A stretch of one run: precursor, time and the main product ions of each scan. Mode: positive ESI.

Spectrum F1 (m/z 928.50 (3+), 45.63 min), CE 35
1079.4314 = 999,
1078.5063 = 708,
851.1556 = 323,
1128.4121 = 234,
1129.2981 = 95,
607.3376 = 94,
625.3484 = 68,
508.2764 = 62,
852.0753 = 55,
1945.2834 = 55,
626.4463 = 50,
1177.9159 = 49,
608.3923 = 46,
1942.0608 = 45,
1981.2177 = 44,
1178.6583 = 39,
1983.3450 = 37,
1977.1776 = 31,
1992.2405 = 27,
409.1378 = 26,
1985.8192 = 26,
719.7928 = 24

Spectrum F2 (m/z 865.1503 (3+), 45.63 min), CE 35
985.2658 = 999,
1034.5990 = 207,
788.4911 = 195,
1930.5341 = 127,
1987.9855 = 110,
1946.8210 = 106,
1904.6119 = 105,
607.3941 = 99,
1966.8087 = 99,
625.4572 = 71,
807.9634 = 69,
1902.8088 = 63,
508.3397 = 62,
1084.1353 = 59,
1887.7551 = 54,
1967.7815 = 53,
1881.2415 = 51,
1949.8025 = 50,
1972.7692 = 49,
1981.5922 = 45,
1960.0001 = 42,
1907.3224 = 41

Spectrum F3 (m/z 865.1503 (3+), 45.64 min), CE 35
985.7401 = 999,
985.1168 = 672,
788.8203 = 478,
1035.2622 = 331,
1034.6089 = 195,
607.3035 = 160,
1084.2999 = 123,
1895.1335 = 87,
625.4355 = 87,
508.3039 = 81,
808.2078 = 63,
853.5660 = 50,
409.1722 = 39,
526.2710 = 31,
789.8771 = 31,
1085.2832 = 30,
608.3397 = 29,
1974.7455 = 29,
1958.2177 = 26,
1781.2771 = 23,
626.3499 = 23,
1972.8937 = 20

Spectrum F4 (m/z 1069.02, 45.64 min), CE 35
1055.2424 = 999,
1016.2728 = 679,
350.1138 = 678,
998.6440 = 625,
951.1877 = 513,
1038.5128 = 484,
1050.6410 = 440,
848.7626 = 437,
993.0273 = 428,
832.6132 = 399

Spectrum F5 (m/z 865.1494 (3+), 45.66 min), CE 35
985.2906 = 999,
788.6700 = 264,
1034.8188 = 256,
607.3111 = 99,
1998.0299 = 84,
1084.3177 = 84,
1975.8405 = 61,
625.3637 = 57,
807.9733 = 57,
508.3233 = 54,
1950.3038 = 51,
789.3876 = 33,
526.3259 = 26,
715.8732 = 22,
1182.3831 = 21,
1956.9977 = 19,
808.5941 = 17,
853.5357 = 16,
1839.8586 = 16,
994.9646 = 15,
1982.0311 = 15,
1953.9681 = 14

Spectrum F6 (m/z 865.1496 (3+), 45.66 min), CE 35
985.1058 = 999,
788.5432 = 332,
715.8721 = 315,
1034.6302 = 243,
1900.8674 = 190,
1967.3678 = 186,
1948.8044 = 156,
1974.0277 = 140,
765.6284 = 116,
807.9016 = 105,
1965.1827 = 104,
607.3293 = 90,
508.2598 = 74,
853.2412 = 63,
1807.3820 = 62,
985.8260 = 58,
852.3470 = 52,
1907.6234 = 46,
716.5270 = 46,
1867.7711 = 46,
958.3599 = 45,
849.9542 = 43

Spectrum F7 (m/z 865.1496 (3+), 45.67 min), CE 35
985.3766 = 999,
788.8194 = 339,
1034.8451 = 231,
1084.3846 = 132,
986.2695 = 114,
1958.3762 = 110,
607.3078 = 92,
1993.0203 = 84,
625.4276 = 78,
508.2548 = 73,
1981.0248 = 64,
1035.7546 = 55,
1968.4440 = 43,
1974.0696 = 41,
808.0391 = 35,
1930.0807 = 34,
1962.5779 = 24,
1989.7540 = 22,
409.0480 = 21,
608.3222 = 21,
1182.9540 = 18,
1971.2640 = 17

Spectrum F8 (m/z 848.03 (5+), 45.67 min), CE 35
1964.2313 = 999,
1995.4940 = 631,
1933.9729 = 562,
1966.9835 = 516,
1971.1716 = 480,
1977.8586 = 477,
1936.7579 = 464,
1985.9669 = 394,
1989.8295 = 250,
1998.3342 = 193,
1965.1259 = 167,
1977.2047 = 139,
1952.7662 = 131,
1918.4065 = 128,
1980.0387 = 116,
1958.2040 = 115,
1991.3092 = 105,
1868.4127 = 93,
1914.1571 = 82,
1957.2566 = 77,
1969.2815 = 73,
1837.0636 = 73

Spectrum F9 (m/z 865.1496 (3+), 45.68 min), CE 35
985.8227 = 999,
985.1175 = 621,
789.0093 = 555,
1035.2793 = 267,
1034.6577 = 149,
1084.3381 = 145,
607.3151 = 135,
625.3635 = 101,
508.2166 = 90,
1085.2021 = 70,
1893.1121 = 54,
1933.8688 = 45,
1989.4636 = 44,
808.3922 = 39,
1969.4270 = 36,
1920.9440 = 35,
608.5090 = 32,
1795.6036 = 28,
1036.2996 = 28,
526.2695 = 27,
1973.9891 = 27,
409.1674 = 18

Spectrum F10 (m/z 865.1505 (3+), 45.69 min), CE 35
1991.4783 = 999,
985.1161 = 85,
1931.1957 = 22,
715.9283 = 19,
1995.8079 = 18,
788.4952 = 18,
1034.6082 = 16,
1948.5442 = 16,
1994.4084 = 16,
807.9017 = 13,
1951.2823 = 11,
607.3477 = 10

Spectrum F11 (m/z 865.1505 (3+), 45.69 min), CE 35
985.4344 = 999,
788.8099 = 297,
1034.8866 = 218,
1972.4474 = 105,
607.3443 = 97,
1980.9592 = 93,
1084.3489 = 73,
625.4286 = 58,
1913.6954 = 50,
1964.8453 = 49,
508.2502 = 47,
1996.6272 = 40,
808.1057 = 37,
1958.9481 = 32,
1969.1451 = 32,
1960.3441 = 32,
853.5078 = 31,
1924.4958 = 29,
1035.7557 = 28,
608.3978 = 20,
1994.4691 = 19,
526.2656 = 19

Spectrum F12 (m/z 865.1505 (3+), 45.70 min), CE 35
985.4444 = 999,
788.8830 = 402,
1035.0162 = 299,
986.1346 = 208,
607.2761 = 106,
625.4266 = 92,
1084.9062 = 84,
1035.9821 = 83,
986.7475 = 73,
508.1533 = 65,
1933.8641 = 61,
1926.8466 = 42,
808.3221 = 40,
1981.6620 = 40,
1941.7477 = 36,
1991.6062 = 33,
853.5574 = 28,
789.9277 = 26,
1084.1365 = 26,
1978.8212 = 25,
626.5163 = 24,
608.4321 = 24

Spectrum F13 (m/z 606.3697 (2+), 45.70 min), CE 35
589.2670 = 999,
544.8177 = 35,
575.7239 = 20,
478.9088 = 17,
553.8464 = 16,
522.7892 = 14,
590.0130 = 14,
545.4662 = 12,
930.4377 = 11

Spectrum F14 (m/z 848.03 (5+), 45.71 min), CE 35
1993.7509 = 999,
1998.5037 = 972,
1973.3969 = 240,
1978.6500 = 210,
821.4309 = 206,
1983.5948 = 179,
994.4150 = 171,
1967.6195 = 156,
1883.5203 = 153,
795.8837 = 145,
1946.0199 = 131,
1919.4357 = 120,
1976.8651 = 114,
953.8882 = 107,
946.6661 = 98,
965.0880 = 87,
1271.2546 = 75,
1944.3856 = 62,
1977.9270 = 54,
1062.1570 = 54,
1992.2249 = 51,
1874.2751 = 50

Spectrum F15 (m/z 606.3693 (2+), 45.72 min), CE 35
589.2690 = 999,
545.0549 = 27,
575.8698 = 16,
1018.6016 = 15,
500.8271 = 13,
553.7960 = 12,
478.8239 = 10

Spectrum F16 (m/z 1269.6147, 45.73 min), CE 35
1026.7917 = 999,
791.5944 = 568,
1185.8584 = 553,
835.8646 = 506,
716.6550 = 445,
714.3548 = 379,
655.1967 = 375,
818.6885 = 341,
1240.9421 = 319,
382.7471 = 255,
1243.2179 = 244,
883.6858 = 239,
834.9515 = 228,
1205.5670 = 202,
863.4705 = 171,
1082.8929 = 163,
1242.3383 = 156,
1060.6306 = 96,
1066.3461 = 82

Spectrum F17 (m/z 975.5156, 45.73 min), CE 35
948.3760 = 999,
959.9353 = 498,
961.5125 = 370,
687.0110 = 290,
917.6248 = 280,
847.7402 = 218,
963.3494 = 215,
925.3945 = 205,
956.7615 = 170,
937.9309 = 166,
821.5385 = 154,
827.6547 = 150,
867.4515 = 141,
487.8306 = 141,
917.0095 = 118,
793.3729 = 117,
831.1838 = 110,
597.4705 = 107,
792.2311 = 107,
438.9716 = 107,
616.4561 = 104,
647.3455 = 91

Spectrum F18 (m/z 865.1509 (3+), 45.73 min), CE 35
985.3283 = 999,
986.2181 = 394,
788.6850 = 288,
1034.9254 = 242,
1985.6804 = 219,
789.2994 = 169,
1035.7684 = 117,
607.3182 = 113,
1986.9319 = 103,
625.3739 = 96,
1968.8546 = 96,
1084.4586 = 86,
508.2432 = 72,
1977.2748 = 62,
808.5519 = 55,
1971.5834 = 46,
1924.2878 = 40,
1085.4557 = 33,
1933.0782 = 33,
526.3070 = 32,
853.4925 = 31,
1919.4196 = 29

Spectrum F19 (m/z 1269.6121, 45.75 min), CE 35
1181.4111 = 999,
1053.7458 = 535,
1145.0923 = 466,
1232.7711 = 434,
1200.6080 = 403,
911.8365 = 333,
1009.7040 = 323,
700.2672 = 310,
1127.4614 = 308,
1227.7866 = 285,
1002.6010 = 233,
1113.5046 = 232,
1240.6753 = 216,
412.2858 = 196,
1221.5620 = 195,
397.1635 = 185,
1229.4629 = 184,
478.3776 = 177,
1207.2885 = 174,
1204.8357 = 150,
988.0946 = 145,
1040.4783 = 134

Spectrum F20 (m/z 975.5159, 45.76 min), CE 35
776.2909 = 999,
809.9918 = 881,
957.6296 = 731,
942.9432 = 665,
913.7213 = 657,
959.1747 = 605,
868.5260 = 481,
568.4054 = 445,
451.7403 = 418,
916.5853 = 376,
647.4350 = 375,
958.4556 = 370,
904.1683 = 351,
633.9549 = 343,
931.7459 = 327,
615.3812 = 303,
852.5020 = 295,
967.3877 = 285,
585.3737 = 269,
788.4763 = 251,
801.7388 = 244,
722.2925 = 235

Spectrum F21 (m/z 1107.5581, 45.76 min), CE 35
1051.3256 = 999,
1070.2964 = 536,
989.0182 = 482,
1036.8838 = 475,
1081.4930 = 422,
871.0951 = 384,
1089.2756 = 375,
1032.7428 = 370,
938.7971 = 339,
1018.5330 = 305,
1042.1348 = 292,
1025.7054 = 270,
1031.2911 = 245,
958.5619 = 202,
997.5886 = 188,
960.5024 = 162,
648.7042 = 155,
868.7987 = 143,
1015.5110 = 130,
775.6060 = 123,
1000.9485 = 120,
314.2090 = 120

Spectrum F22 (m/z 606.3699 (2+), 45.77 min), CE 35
589.2724 = 999,
544.9008 = 22,
567.1415 = 17,
553.9479 = 12,
575.8307 = 12,
974.5909 = 10

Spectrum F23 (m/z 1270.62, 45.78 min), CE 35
1241.1240 = 999,
1179.4113 = 724,
1261.2982 = 674,
1123.6880 = 597,
1011.7262 = 575,
1207.2736 = 565,
906.6012 = 559,
1244.3876 = 540,
1252.7488 = 533,
1114.3674 = 482,
935.9692 = 476,
1218.1769 = 453,
1246.9657 = 448,
1104.7574 = 430,
1233.4143 = 416,
1169.8658 = 382,
824.1702 = 376,
1245.1130 = 359,
1188.0411 = 321,
1005.3044 = 307,
957.2271 = 299,
633.8715 = 294

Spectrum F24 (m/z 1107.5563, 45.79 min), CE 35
610.5159 = 999,
1056.7147 = 546,
1073.9171 = 484,
1033.6930 = 429,
1008.0347 = 340,
870.5837 = 340,
1014.9789 = 294,
715.5495 = 277,
1069.9563 = 259,
954.4227 = 254,
1075.8340 = 248,
1024.6058 = 230,
886.6342 = 211,
1077.0044 = 196,
583.5022 = 169,
820.4568 = 159,
992.2612 = 155,
1012.1074 = 149,
961.6882 = 138,
726.5464 = 137,
1086.6509 = 122,
1049.5557 = 120

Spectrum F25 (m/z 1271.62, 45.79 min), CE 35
1073.4722 = 999,
1080.7721 = 880,
1199.4916 = 867,
1169.5701 = 725,
1137.5614 = 645,
1157.7379 = 640,
896.6644 = 589,
1109.4468 = 447,
1252.8922 = 391,
1258.4708 = 390,
1251.9192 = 295,
1184.3512 = 290,
1197.8037 = 285,
1156.8271 = 282,
1232.7959 = 280,
1006.9489 = 276,
1158.8674 = 249,
1111.2122 = 242,
842.6848 = 222,
1267.7125 = 210,
1110.5669 = 208,
1106.2759 = 207

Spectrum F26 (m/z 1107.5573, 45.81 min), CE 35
954.1862 = 999,
910.9341 = 886,
1096.0614 = 613,
1086.6548 = 575,
958.6060 = 516,
1018.6031 = 449,
721.1815 = 398,
1090.0315 = 350,
1092.8828 = 319,
870.5569 = 289,
672.1703 = 237,
1058.3979 = 232,
612.1405 = 231,
570.0002 = 212,
829.3844 = 210,
1079.7504 = 203,
979.5330 = 194,
762.2053 = 193,
977.2263 = 190,
786.3179 = 184,
1090.7898 = 182,
1085.6251 = 181

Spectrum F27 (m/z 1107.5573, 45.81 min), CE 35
1096.1571 = 999,
1041.7631 = 669,
1079.0833 = 578,
652.3596 = 502,
1057.7683 = 486,
845.3265 = 376,
924.7683 = 374,
947.0262 = 348,
925.8433 = 346,
1040.7229 = 340,
683.6254 = 319,
1047.8663 = 300,
1056.3635 = 298,
1003.1396 = 295,
715.5980 = 292,
669.5234 = 290,
523.5986 = 290,
902.8350 = 283,
714.8917 = 279,
1026.1210 = 277,
1064.7571 = 265,
792.6330 = 256

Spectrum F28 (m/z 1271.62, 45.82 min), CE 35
1209.0344 = 999,
1216.4019 = 636,
1257.7048 = 622,
1181.8143 = 429,
1170.0535 = 428,
1230.5764 = 386,
1162.7001 = 346,
1062.4424 = 329,
878.3452 = 289,
649.4435 = 263,
1113.3577 = 231,
984.1951 = 217,
1232.5940 = 212,
1148.0481 = 208,
1001.7429 = 178,
1104.2786 = 177,
873.3478 = 173,
899.2317 = 173,
1169.3356 = 168,
1132.3267 = 159,
1220.3684 = 152,
997.9041 = 144

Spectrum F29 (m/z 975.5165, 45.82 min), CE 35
945.9527 = 999,
957.2813 = 783,
932.8040 = 606,
944.0789 = 538,
871.8221 = 520,
630.2825 = 505,
904.5593 = 466,
899.4553 = 461,
930.5435 = 461,
940.1160 = 450,
926.2036 = 399,
844.3092 = 357,
913.0714 = 352,
354.3673 = 331,
839.6805 = 327,
956.0095 = 318,
597.0228 = 317,
959.7352 = 311,
892.2427 = 287,
827.1478 = 280,
786.4716 = 271,
648.5253 = 261

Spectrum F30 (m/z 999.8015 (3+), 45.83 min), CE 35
1979.0590 = 999,
1995.5331 = 489,
1941.0017 = 384,
1899.4469 = 335,
1839.1742 = 232,
1981.8040 = 159,
1906.5724 = 128,
1959.5199 = 83,
1977.3226 = 74,
1991.1307 = 71,
1921.6771 = 70,
1920.6746 = 70,
1997.8534 = 67,
1971.5427 = 58,
953.0060 = 49,
1983.7976 = 39,
1969.0979 = 38,
990.2394 = 38,
1950.7904 = 35,
1975.5338 = 34,
1943.7762 = 33,
1954.9493 = 32

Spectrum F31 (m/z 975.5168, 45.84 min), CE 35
947.9958 = 999,
953.8101 = 877,
701.5721 = 848,
883.4090 = 839,
960.4943 = 712,
886.3043 = 595,
470.4562 = 545,
941.6672 = 358,
710.5378 = 328,
414.2402 = 326,
822.6633 = 324,
451.2938 = 284,
776.5993 = 254,
517.7244 = 239,
851.7583 = 236,
405.1790 = 194,
434.3447 = 188,
718.5104 = 175,
918.0961 = 169,
803.5457 = 168,
393.2927 = 158,
830.6181 = 149

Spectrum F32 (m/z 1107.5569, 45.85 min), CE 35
1077.5103 = 999,
919.8600 = 777,
938.4359 = 614,
985.8726 = 611,
1044.1342 = 596,
730.5596 = 460,
1093.9358 = 434,
947.4642 = 398,
561.6986 = 378,
1091.3086 = 287,
792.9891 = 249,
988.8350 = 229,
689.3621 = 190,
999.4535 = 177,
1033.4889 = 164,
1078.3660 = 156,
601.3535 = 153,
554.1096 = 152,
492.4872 = 150,
958.1154 = 147,
993.3608 = 135,
480.4456 = 126

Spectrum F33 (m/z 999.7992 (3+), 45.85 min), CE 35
1952.8925 = 999,
1991.3918 = 645,
1973.4156 = 422,
1887.8739 = 295,
1879.8674 = 229,
1995.6012 = 217,
1988.2478 = 208,
1958.2128 = 154,
1939.3851 = 126,
1833.6663 = 114,
1961.2186 = 107,
1890.9581 = 102,
1920.0975 = 94,
1997.4041 = 86,
1894.7003 = 82,
1989.3029 = 79,
1976.6925 = 76,
1931.9607 = 69,
1108.1201 = 69,
1868.6466 = 64,
1929.3273 = 58,
939.8132 = 57

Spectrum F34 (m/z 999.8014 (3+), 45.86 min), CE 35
1991.8684 = 999,
1994.4530 = 699,
1998.9393 = 452,
1993.0446 = 424,
1856.8304 = 398,
1991.0741 = 188,
1913.0070 = 144,
1986.7858 = 131,
1292.1443 = 130,
1827.8162 = 119,
1892.7672 = 105,
1983.5631 = 100,
1950.2961 = 82,
984.4436 = 73,
1906.2352 = 73,
1984.6326 = 72,
1929.1561 = 69,
1292.7990 = 59,
1971.7162 = 50,
926.4568 = 49,
1980.1666 = 47,
1666.8002 = 47

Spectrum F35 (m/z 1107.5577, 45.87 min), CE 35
1076.5549 = 999,
1041.2843 = 934,
901.0875 = 903,
1087.8740 = 895,
607.2948 = 775,
1027.0919 = 762,
949.6768 = 742,
850.7946 = 667,
838.6125 = 622,
653.6345 = 556,
732.9614 = 550,
911.3223 = 443,
1053.5238 = 352,
803.9834 = 317,
392.3984 = 305,
1089.9304 = 304,
724.4329 = 303,
1009.0066 = 287,
736.8957 = 277,
504.4517 = 267,
674.2978 = 267,
971.5449 = 267

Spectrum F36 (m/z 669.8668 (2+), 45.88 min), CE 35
737.5186 = 999,
715.3620 = 601,
602.2586 = 531,
624.4620 = 462,
604.3493 = 199,
814.4153 = 118,
943.3688 = 96,
980.5148 = 63,
623.8565 = 60,
584.0776 = 58,
595.7761 = 52,
525.3149 = 48,
851.6425 = 47,
471.1890 = 46,
736.8763 = 41,
652.2552 = 33,
585.1700 = 29,
719.4362 = 28,
575.9942 = 25,
1094.3193 = 25,
1208.6598 = 23,
1190.5464 = 21

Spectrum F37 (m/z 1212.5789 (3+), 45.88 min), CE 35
1975.8508 = 999,
1985.5807 = 911,
1582.8344 = 810,
1884.0657 = 807,
1509.2318 = 742,
1843.7557 = 741,
1937.5134 = 662,
1913.5780 = 462,
1938.2815 = 424,
1940.2863 = 384,
1943.1569 = 320,
1898.1415 = 319,
1978.4725 = 230,
1989.7157 = 219,
1735.6003 = 179,
1877.4246 = 154,
1995.9293 = 148,
1946.2572 = 148,
1187.6863 = 131,
1890.2367 = 126,
1984.0653 = 125,
1864.7291 = 121

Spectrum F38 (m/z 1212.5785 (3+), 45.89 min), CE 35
1975.0470 = 999,
1943.5785 = 876,
1966.9855 = 235,
1904.2498 = 198,
1927.4036 = 198,
1952.9412 = 189,
1988.8718 = 168,
1923.8225 = 143,
1992.9080 = 139,
1932.4642 = 129,
1914.0687 = 92,
1924.5126 = 85,
1980.1654 = 72,
1984.5930 = 64,
1970.7892 = 62,
1999.5531 = 54,
1979.1960 = 50,
1582.8391 = 49,
1937.9690 = 48,
1982.8771 = 48,
1998.0138 = 48,
1996.8016 = 41

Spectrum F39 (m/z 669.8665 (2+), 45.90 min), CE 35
737.5035 = 999,
715.3654 = 553,
602.2735 = 520,
624.3519 = 459,
604.3770 = 321,
814.4953 = 121,
980.4765 = 103,
595.8069 = 84,
943.5085 = 69,
851.4963 = 53,
584.2919 = 52,
1094.5260 = 46,
525.3281 = 45,
620.6624 = 40,
471.3166 = 39,
1207.5216 = 29,
653.6669 = 27,
637.4736 = 24,
585.3023 = 23,
647.0361 = 21,
652.6013 = 20,
576.2165 = 19

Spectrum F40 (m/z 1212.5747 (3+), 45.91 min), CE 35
1999.4520 = 999,
1997.6969 = 905,
1992.4993 = 322,
1977.3124 = 223,
1969.2504 = 164,
1983.5580 = 140,
1926.5851 = 136,
1974.4020 = 106,
1939.8429 = 92,
1802.4796 = 87,
1970.9828 = 78,
1975.1809 = 65,
1190.8860 = 48,
1829.4366 = 48,
1887.1571 = 44,
1960.1942 = 44,
1961.1183 = 37,
1935.9962 = 37,
1433.0928 = 34,
1147.1189 = 33,
1186.3766 = 30,
1987.9943 = 28

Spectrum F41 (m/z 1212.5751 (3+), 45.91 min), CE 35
1982.7091 = 999,
1945.4049 = 605,
1916.4989 = 475,
1509.3302 = 383,
1582.7753 = 373,
1987.4301 = 326,
1999.9075 = 302,
1912.1097 = 267,
1940.6034 = 216,
1938.8992 = 162,
1968.8068 = 119,
1955.7405 = 97,
1936.7717 = 89,
1988.9001 = 81,
1973.6750 = 80,
1970.7780 = 79,
1977.0602 = 77,
619.4670 = 61,
1147.2515 = 60,
1837.6864 = 57,
1962.7303 = 57,
1654.0778 = 55

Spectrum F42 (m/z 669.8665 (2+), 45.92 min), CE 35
737.4267 = 999,
602.2970 = 655,
715.3640 = 633,
624.3624 = 548,
604.4970 = 460,
738.5327 = 183,
814.4471 = 116,
716.4413 = 107,
851.4803 = 98,
525.2847 = 82,
625.3856 = 70,
943.4881 = 61,
980.5532 = 58,
603.3275 = 51,
471.3684 = 43,
595.9383 = 39,
488.2146 = 39,
1207.4896 = 32,
1208.6353 = 32,
647.2077 = 31,
584.7601 = 30,
1094.4088 = 28

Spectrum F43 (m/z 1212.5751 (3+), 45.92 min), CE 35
1583.1605 = 999,
1509.6320 = 966,
1946.7882 = 555,
1991.2297 = 372,
1187.7717 = 338,
1148.7778 = 297,
1956.8099 = 179,
1855.2791 = 103,
1731.7418 = 98,
619.4146 = 94,
1310.8350 = 81,
937.9862 = 79,
1508.9711 = 76,
1981.5289 = 71,
1957.8590 = 70,
1118.7190 = 67,
1016.3625 = 65,
1154.9099 = 60,
1424.4240 = 58,
1190.6201 = 57,
1896.2694 = 56,
1924.3083 = 54

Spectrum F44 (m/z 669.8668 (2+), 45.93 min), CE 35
737.3898 = 999,
602.2858 = 524,
715.4240 = 478,
624.4182 = 403,
604.3588 = 272,
851.4725 = 100,
814.4792 = 89,
1094.4167 = 60,
943.5085 = 60,
980.4907 = 45,
595.5395 = 44,
471.1456 = 40,
1207.5192 = 39,
825.0241 = 32,
525.3631 = 32,
585.1780 = 29,
584.2097 = 24,
698.3601 = 21,
567.2523 = 20,
719.5489 = 18,
488.1152 = 18,
820.4789 = 18

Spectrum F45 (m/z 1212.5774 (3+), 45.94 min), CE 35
1961.2260 = 999,
1986.0333 = 924,
1972.4524 = 563,
1995.8046 = 487,
1993.6061 = 460,
1582.8833 = 459,
1975.0393 = 276,
1987.5612 = 200,
1509.3489 = 187,
1969.0402 = 169,
1996.7897 = 165,
1975.8854 = 147,
1952.4774 = 111,
1941.0120 = 111,
1960.0182 = 105,
1880.2750 = 104,
1893.2701 = 101,
1994.5227 = 95,
1370.8820 = 92,
1448.3109 = 88,
1979.5262 = 83,
1970.5061 = 79

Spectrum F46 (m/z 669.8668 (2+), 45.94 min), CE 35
737.3729 = 999,
602.3030 = 591,
624.3632 = 513,
715.3531 = 479,
604.4510 = 443,
738.4577 = 180,
814.4525 = 135,
603.3513 = 99,
980.5170 = 93,
716.5222 = 81,
625.4222 = 66,
595.6835 = 65,
851.4307 = 61,
525.3666 = 58,
1094.5039 = 58,
943.3912 = 44,
471.2724 = 41,
652.4866 = 39,
1208.5713 = 34,
488.3771 = 28,
981.6460 = 26,
1207.5760 = 23

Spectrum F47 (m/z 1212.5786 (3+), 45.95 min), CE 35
1947.7732 = 999,
1918.9952 = 738,
1899.6759 = 463,
1949.5499 = 432,
1927.2692 = 406,
1882.9103 = 406,
1922.4578 = 305,
1752.5408 = 274,
1979.1292 = 239,
1812.3849 = 231,
1951.0494 = 218,
1176.3474 = 212,
1972.2350 = 211,
1991.0494 = 204,
1985.9999 = 203,
1906.3505 = 201,
1956.6389 = 198,
1195.6776 = 176,
1074.1570 = 158,
1904.9467 = 148,
1993.4237 = 143,
1133.0210 = 139

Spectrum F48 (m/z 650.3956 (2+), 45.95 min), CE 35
633.2708 = 999,
597.9682 = 38,
703.4721 = 34,
619.8360 = 29,
544.8499 = 26,
589.3212 = 19,
566.8311 = 17,
610.6806 = 17,
588.7183 = 16,
611.4208 = 14,
597.3022 = 14,
1018.5508 = 14,
1062.4658 = 12

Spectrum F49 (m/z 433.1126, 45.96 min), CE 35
271.0905 = 999

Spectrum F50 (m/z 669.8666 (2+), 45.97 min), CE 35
737.4444 = 999,
602.2817 = 611,
715.4153 = 557,
624.3581 = 516,
604.4764 = 351,
738.5032 = 201,
814.3962 = 119,
943.5694 = 95,
595.7574 = 91,
980.4289 = 86,
603.4338 = 81,
625.4700 = 77,
716.5313 = 76,
851.5076 = 70,
525.3679 = 69,
652.5809 = 46,
584.3619 = 44,
1094.4806 = 34,
585.2151 = 33,
471.1188 = 30,
396.1570 = 29,
1207.3424 = 22

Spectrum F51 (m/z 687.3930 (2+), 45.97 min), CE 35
634.9561 = 999,
817.4612 = 597,
557.3299 = 584,
669.4396 = 323,
1140.6143 = 297,
799.5274 = 288,
570.8636 = 262,
1027.6226 = 155,
670.2347 = 146,
328.4254 = 104,
1122.7119 = 101,
1009.6011 = 88,
607.3382 = 83,
767.5024 = 79,
818.5544 = 63,
621.0583 = 58,
561.8488 = 57,
452.3438 = 56,
678.5134 = 42,
626.5649 = 41,
347.3310 = 40,
514.3506 = 37

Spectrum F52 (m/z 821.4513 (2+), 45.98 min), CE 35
738.9423 = 999,
736.5012 = 871,
730.3361 = 207,
1320.6776 = 142,
905.7475 = 104,
791.5516 = 86,
1427.7701 = 75,
654.0207 = 75,
1018.5307 = 75,
1303.7029 = 69,
322.3940 = 67,
662.4897 = 66,
435.4891 = 65,
737.5600 = 61,
682.4202 = 60,
739.6414 = 59,
1117.6715 = 56,
946.8587 = 52,
725.1088 = 50,
673.9368 = 45,
1094.4673 = 43,
1428.8782 = 43

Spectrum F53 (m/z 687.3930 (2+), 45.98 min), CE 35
635.1513 = 999,
557.3690 = 659,
817.4837 = 595,
799.5074 = 323,
818.5024 = 252,
670.0853 = 210,
1140.7214 = 209,
1027.6692 = 206,
669.4501 = 202,
1141.7214 = 151,
558.2930 = 138,
570.8806 = 135,
571.5178 = 112,
561.9604 = 95,
607.3599 = 94,
1028.6252 = 87,
452.3530 = 81,
626.5275 = 77,
678.5883 = 74,
505.5469 = 60,
800.5389 = 58,
767.5452 = 55

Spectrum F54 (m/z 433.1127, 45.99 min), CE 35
271.0968 = 999

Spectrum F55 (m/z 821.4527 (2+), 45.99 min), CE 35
738.9943 = 999,
736.5259 = 635,
730.4465 = 191,
1320.7953 = 167,
725.0246 = 137,
682.5043 = 137,
905.5637 = 104,
980.5623 = 93,
1207.4810 = 90,
624.4267 = 86,
804.0061 = 81,
791.5652 = 78,
662.5215 = 73,
737.5020 = 73,
1427.9562 = 71,
1018.7346 = 71,
911.9578 = 69,
653.9137 = 67,
322.2777 = 60,
435.3136 = 59,
1190.6407 = 50,
937.2401 = 49

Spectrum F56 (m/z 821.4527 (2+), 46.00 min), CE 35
739.0961 = 999,
736.7513 = 938,
730.2966 = 190,
730.9258 = 160,
1320.6595 = 119,
905.6732 = 116,
1018.5825 = 95,
654.0910 = 79,
1321.6962 = 68,
725.1963 = 68,
1303.5275 = 66,
791.6099 = 65,
624.3901 = 58,
322.2006 = 56,
435.3798 = 56,
1190.4817 = 55,
682.5526 = 45,
906.6362 = 43,
803.7938 = 41,
1304.7206 = 40,
728.4004 = 40,
740.1905 = 39

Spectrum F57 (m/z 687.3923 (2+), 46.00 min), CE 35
634.9019 = 999,
817.4813 = 806,
557.3482 = 678,
799.5284 = 365,
669.4639 = 352,
1140.6277 = 331,
570.9637 = 296,
1009.6005 = 170,
1027.5115 = 155,
670.1041 = 139,
607.2905 = 122,
1122.6063 = 114,
452.3580 = 109,
767.4957 = 100,
818.4008 = 71,
561.7236 = 66,
505.2643 = 64,
678.6775 = 62,
328.2461 = 57,
621.1433 = 53,
641.2872 = 51,
635.5757 = 46

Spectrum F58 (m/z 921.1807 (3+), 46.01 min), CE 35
1069.3414 = 999,
844.7280 = 219,
1118.8528 = 204,
1975.0636 = 177,
1993.5697 = 118,
1995.5559 = 117,
1953.8658 = 107,
1168.3190 = 90,
1950.2346 = 75,
625.4360 = 72,
607.2979 = 67,
1977.6700 = 53,
1737.9290 = 50,
508.2044 = 48,
1900.1720 = 44,
1994.4735 = 44,
1906.1276 = 42,
1914.2914 = 28,
1859.3246 = 21,
1908.3490 = 21,
1020.7524 = 19,
526.4746 = 19

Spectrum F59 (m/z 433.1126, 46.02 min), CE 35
271.0819 = 999

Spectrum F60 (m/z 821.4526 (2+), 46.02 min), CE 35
738.9413 = 999,
736.5384 = 752,
730.3697 = 217,
1320.6559 = 214,
905.5996 = 112,
1018.7471 = 96,
1427.6699 = 96,
1207.5106 = 87,
653.8604 = 85,
682.4931 = 77,
1190.5905 = 76,
737.4913 = 72,
721.8124 = 62,
724.9318 = 61,
624.3552 = 58,
980.4759 = 57,
727.7726 = 56,
1303.6636 = 55,
1428.8470 = 50,
435.3818 = 49,
1117.6660 = 48,
662.6215 = 45

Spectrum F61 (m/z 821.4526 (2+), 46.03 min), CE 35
739.1075 = 999,
736.7316 = 723,
730.6392 = 243,
654.1971 = 112,
1320.5897 = 109,
682.3705 = 95,
905.7305 = 95,
737.6475 = 83,
725.0490 = 63,
1018.5894 = 60,
435.3154 = 54,
1303.6937 = 48,
322.3895 = 47,
674.1596 = 45,
662.6077 = 43,
725.7169 = 41,
1207.5845 = 41,
980.4163 = 40,
1304.6771 = 38,
624.4979 = 35,
740.5652 = 35,
729.8245 = 34

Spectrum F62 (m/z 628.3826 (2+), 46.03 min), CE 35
611.2941 = 999,
566.8386 = 61,
597.9583 = 34,
840.1676 = 28,
590.4901 = 27,
602.2836 = 15,
575.8362 = 14,
616.6890 = 14,
612.4240 = 13,
589.4139 = 13,
567.5264 = 11,
913.3749 = 11

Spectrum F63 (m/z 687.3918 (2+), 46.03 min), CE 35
634.9573 = 999,
817.4369 = 778,
557.3427 = 513,
669.5383 = 280,
799.5174 = 250,
1140.5688 = 238,
571.0019 = 227,
626.0593 = 181,
1027.5297 = 137,
767.3948 = 98,
607.2481 = 87,
818.3605 = 75,
1009.5620 = 73,
800.4934 = 59,
561.9732 = 52,
798.5684 = 50,
641.1878 = 50,
589.3076 = 41,
452.1544 = 39,
1141.7455 = 39,
748.9949 = 36,
234.1230 = 34

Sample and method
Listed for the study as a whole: food metagenome, blank sample
MS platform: LTQ-FT (Thermo Fisher Scientific)
Sample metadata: food: Pork hum; organism: food metagenome
Study: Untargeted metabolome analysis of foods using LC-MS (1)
